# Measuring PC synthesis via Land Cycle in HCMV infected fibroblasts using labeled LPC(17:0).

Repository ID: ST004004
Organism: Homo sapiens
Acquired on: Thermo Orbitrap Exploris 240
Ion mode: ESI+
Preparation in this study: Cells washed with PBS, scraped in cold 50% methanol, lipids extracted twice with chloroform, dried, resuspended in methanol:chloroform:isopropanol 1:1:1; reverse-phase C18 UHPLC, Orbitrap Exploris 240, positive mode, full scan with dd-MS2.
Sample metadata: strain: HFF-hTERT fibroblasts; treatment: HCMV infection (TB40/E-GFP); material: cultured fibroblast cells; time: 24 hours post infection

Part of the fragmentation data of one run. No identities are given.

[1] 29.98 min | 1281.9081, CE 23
mzs <- c(136.1131, 202.0887, 253.7937, 345.9688, 475.8693, 676.6974, 791.4980, 858.2650)
intensities <- c(59, 100, 58, 53, 75, 62, 57, 59)

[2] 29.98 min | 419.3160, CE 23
mzs <- c(88.9784, 139.8526, 202.0656, 214.7687, 219.8691, 265.9264, 340.0610)
intensities <- c(74, 54, 100, 69, 59, 54, 57)

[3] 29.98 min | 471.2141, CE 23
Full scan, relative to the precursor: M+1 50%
mzs <- c(50.9304, 94.1107, 173.8237, 265.2505, 327.9579, 421.4462, 471.2156)
intensities <- c(20, 22, 21, 21, 20, 26, 100)

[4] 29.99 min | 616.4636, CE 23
mzs <- c(67.2151, 76.7246, 98.1711, 108.0603, 123.3801, 126.6661, 151.0615, 158.0368, 169.5722)
intensities <- c(94, 85, 100, 88, 93, 77, 89, 81, 84)

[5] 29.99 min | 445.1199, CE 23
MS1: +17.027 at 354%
mzs <- c(150.0047, 193.0154, 225.0364, 277.1190, 359.0293)
intensities <- c(59, 63, 65, 59, 100)

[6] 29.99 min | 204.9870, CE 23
mzs <- c(88.9782, 124.1436, 204.9872)
intensities <- c(21, 12, 100)

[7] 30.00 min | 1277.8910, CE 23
mzs <- c(179.8116, 462.4481, 466.2534, 752.6324, 1015.3597, 1090.4192)
intensities <- c(62, 69, 80, 74, 71, 100)

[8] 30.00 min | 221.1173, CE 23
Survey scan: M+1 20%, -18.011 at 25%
mzs <- c(65.0195, 72.0973, 72.8907, 83.0938, 90.9766, 165.0545, 178.0912, 221.1173)
intensities <- c(6, 7, 6, 6, 37, 8, 6, 100)
